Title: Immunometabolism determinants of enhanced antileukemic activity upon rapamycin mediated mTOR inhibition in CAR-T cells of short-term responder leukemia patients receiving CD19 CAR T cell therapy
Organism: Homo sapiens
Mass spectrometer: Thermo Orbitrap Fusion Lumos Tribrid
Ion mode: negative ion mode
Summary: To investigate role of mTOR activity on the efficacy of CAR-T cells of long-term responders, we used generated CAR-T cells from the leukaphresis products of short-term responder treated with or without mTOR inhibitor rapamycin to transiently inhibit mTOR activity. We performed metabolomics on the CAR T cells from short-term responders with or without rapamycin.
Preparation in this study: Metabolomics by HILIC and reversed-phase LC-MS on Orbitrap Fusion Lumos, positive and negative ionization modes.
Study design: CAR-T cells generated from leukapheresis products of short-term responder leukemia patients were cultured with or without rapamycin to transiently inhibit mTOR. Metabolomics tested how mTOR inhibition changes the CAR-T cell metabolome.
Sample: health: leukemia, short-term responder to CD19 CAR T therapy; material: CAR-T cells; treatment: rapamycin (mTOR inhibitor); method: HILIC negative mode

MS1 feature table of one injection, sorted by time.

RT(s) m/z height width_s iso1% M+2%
528 293.1759 4.7e5 26 19 -
528 239.9055 2.8e5 8 - -
528 213.0171 2.4e5 7 8 -
528 173.0042 2.0e5 27 - -
528 195.0449 1.7e5 8 - -
528 96.9222 1.4e5 8 - -
528 180.0337 1.4e5 4 - -
528 193.8155 1.0e5 9 - -
528 156.8659 9.2e4 10 - -
528 175.0013 7.5e4 10 - -
528 215.8609 7.4e4 6 - -
528 134.0474 6.2e4 9 - -
528 398.1045 4.5e4 7 - -
528 200.0145 4.5e4 8 - -
528 210.0176 4.2e4 6 - -
528 146.8668 5.0e5 8 - -
528 164.8392 4.0e5 7 - -
528 162.8425 3.7e5 7 - -
528 172.8306 3.1e5 6 - -
528 170.0823 2.5e5 4 9 -
528 241.9025 1.9e5 8 - -
528 108.9020 1.7e5 9 - -
528 148.8638 1.6e5 8 - -
528 182.9301 1.6e5 8 14 49
528 191.0198 1.4e5 9 - -
528 122.9758 1.3e5 8 - -
528 154.8688 1.3e5 10 - -
528 110.8991 1.3e5 8 - -
528 174.8286 1.2e5 6 - -
528 198.0175 1.2e5 7 - -
528 276.9780 1.2e5 6 - -
528 221.1547 9.7e4 15 - -
528 151.8742 6.2e4 10 - -
528 265.0377 6.1e4 5 - -
528 200.9501 5.7e4 6 - -
528 242.8799 4.4e4 6 - -
528 176.8260 4.3e4 6 - -
528 245.1031 4.3e4 13 - -
529 121.0295 1.9e5 68 - -
529 172.8425 1.8e5 8 - -
529 174.8396 1.6e5 8 - -
529 275.0360 1.3e5 8 - -
529 138.8900 1.2e5 9 - -
529 157.8628 1.2e5 10 - -
529 130.8893 6.9e4 9 - -
529 157.9083 5.9e4 8 - -
529 176.8367 5.4e4 8 - -
529 220.9710 5.1e4 8 - -
529 201.8021 2.4e5 9 - -
529 209.9490 2.2e5 8 - -
529 166.8356 1.9e5 8 - -
529 167.8367 1.8e5 21 - -
529 236.1055 1.2e5 15 14 -
529 371.1048 1.1e5 9 16 43
529 215.0142 9.4e4 7 - -
529 329.1526 7.2e4 7 - -
529 128.8922 6.8e4 8 - -
529 168.8324 5.7e4 8 - -
529 252.9417 5.2e4 6 - -
529 277.0330 4.9e4 8 - -
529 150.8867 4.7e4 6 - -
529 488.0919 4.6e4 8 - -
529 202.8284 4.4e4 7 - -
529 196.8114 4.1e4 9 - -
530 236.9529 2.4e5 6 - -
530 169.8341 2.0e5 21 - -
530 171.8315 9.0e4 21 - -
530 134.8900 8.8e4 4 - -
530 198.9543 8.2e4 7 - -
530 189.8615 7.8e4 6 - -
530 131.9916 4.4e4 8 - -
530 168.8363 3.4e5 6 - -
530 155.9112 7.2e4 8 - -
530 191.8581 7.1e4 6 - -
531 173.8857 9.2e4 8 - -
531 118.9269 9.0e4 9 - -
531 325.1844 7.9e4 66 - -
531 311.1688 7.1e4 66 - -
531 129.9945 6.2e4 8 - -
531 226.0215 6.0e4 14 - -
531 204.8253 5.9e4 7 - -
531 152.8838 5.8e4 6 - -
531 224.0244 5.2e4 9 - -
531 161.8423 4.4e4 8 - -
532 171.8887 1.4e5 7 - -
532 238.9129 1.1e5 9 - -
532 114.9206 8.4e4 22 - -
532 261.8130 5.2e4 11 - -
532 316.8904 4.8e4 8 - -
532 266.9244 4.6e4 8 - -
532 215.8768 4.3e4 13 - -
533 109.0408 5.1e4 33 - -
533 223.0289 5.0e5 15 4 89
533 227.0232 1.4e5 15 - -
533 304.9882 4.6e4 15 - -
534 319.0559 8.8e4 8 - -
534 317.0589 6.7e4 8 - -
534 413.0859 6.4e4 8 - -
534 321.0530 4.2e4 9 - -
534 415.0829 4.2e4 7 - -
534 141.0169 4.8e5 17 - -
534 250.0480 9.2e4 14 - -
534 507.1158 5.4e4 6 - -
534 411.0888 4.3e4 8 - -
534 509.1128 4.2e4 7 - -
535 223.7983 4.2e4 13 - -
536 252.0452 6.5e4 14 - -
536 156.0182 4.9e4 15 - -
537 213.8798 9.9e4 14 - -
538 152.0023 4.9e4 23 - -
539 116.9334 5.8e4 13 - -
540 297.8229 8.7e4 12 - -
540 97.9651 8.3e4 21 - -
540 168.9141 6.2e4 30 - -
540 124.9840 4.2e4 21 - -
541 170.9112 4.3e4 29 - -
541 299.8199 6.0e4 11 - -
542 171.9469 7.0e4 5 - -
543 161.9136 1.3e5 33 - -
543 216.8537 1.3e5 21 - -
543 265.0500 7.8e4 7 - -
543 117.9287 4.0e5 66 - -
544 187.0976 1.9e5 7 11 -
544 243.0623 5.2e4 4 - -
544 206.1016 9.4e4 4 - -
545 336.8988 6.7e4 17 - -
545 286.9508 4.5e4 36 - -
546 114.9341 1.9e5 66 - -
548 116.9337 7.0e4 14 - -
549 119.9470 2.8e5 42 - -
549 87.0200 1.7e5 16 - -
549 87.0451 9.3e4 5 - -
549 121.9440 9.2e4 41 - -
549 273.9786 4.8e4 23 - -
550 242.0518 1.9e5 9 - -
550 101.0245 1.5e5 72 - -
550 113.0244 9.2e4 12 - -
550 174.8871 6.0e4 29 - -
550 161.0455 4.4e4 11 - -
551 144.9235 1.4e5 16 - -
551 179.0561 9.2e4 9 - -
551 132.9235 8.3e4 17 - -
551 118.9242 5.3e4 20 - -
551 100.9336 3.1e5 16 - -
552 115.9207 1.5e5 17 - -
552 293.0491 1.1e5 9 - -
552 98.9068 5.4e4 10 - -
552 201.9061 6.9e4 24 - -
552 271.9630 6.5e4 7 - -
552 202.9289 5.5e4 7 - -
552 143.0350 4.9e4 11 - -
553 218.1033 4.2e5 4 9 -
553 114.0197 6.2e4 42 - -
553 114.9205 5.5e4 4 - -
554 104.0100 4.5e5 10 4 -
554 276.9688 4.6e4 8 - -
555 127.0013 9.4e4 16 - -
555 269.0878 5.5e4 7 - -
556 105.0162 5.3e4 7 - -
557 350.8607 6.9e4 47 25 -
557 114.9205 5.5e4 9 - -
558 156.9124 4.7e5 40 - -
558 116.9337 6.4e4 3 - -
559 127.0764 1.7e5 4 - -
560 90.0278 1.1e5 21 - -
560 229.0249 4.5e4 3 - -
560 173.0819 1.7e5 5 9 -
560 114.9363 1.3e5 67 - -
560 105.0163 4.4e4 3 - -
561 170.0823 7.7e4 28 - -
561 257.9837 5.0e4 15 - -
561 76.9700 5.2e4 23 - -
562 94.9807 2.0e5 52 - -
562 263.9400 7.2e4 37 - -
562 130.0510 4.6e4 9 - -
563 123.9021 4.6e5 59 - -
563 288.9088 4.2e5 27 - -
563 364.8893 1.5e5 28 - -
563 221.0601 9.8e4 6 - -
563 221.0307 8.6e4 18 - -
564 250.9816 3.9e5 21 - -
564 179.0382 3.7e5 40 - -
564 252.9784 1.7e5 21 - -
564 314.9299 1.4e5 21 - -
564 287.9116 1.4e5 29 - -
564 328.9590 1.1e5 18 17 58
564 370.8687 7.8e4 24 - -
564 268.9014 6.9e4 32 - -
565 274.0867 7.8e4 6 - -
565 292.8914 2.2e5 24 - -
565 249.0551 1.4e5 10 - -
565 310.9021 1.4e5 26 - -
565 366.8862 7.9e4 26 - -
565 127.8973 7.1e4 58 - -
565 274.8803 5.4e4 51 - -
565 148.9912 4.8e4 17 - -
565 293.8911 4.6e4 21 - -
565 219.0445 4.5e4 9 - -
565 270.8982 4.1e4 25 - -
566 196.9943 3.8e5 20 - -
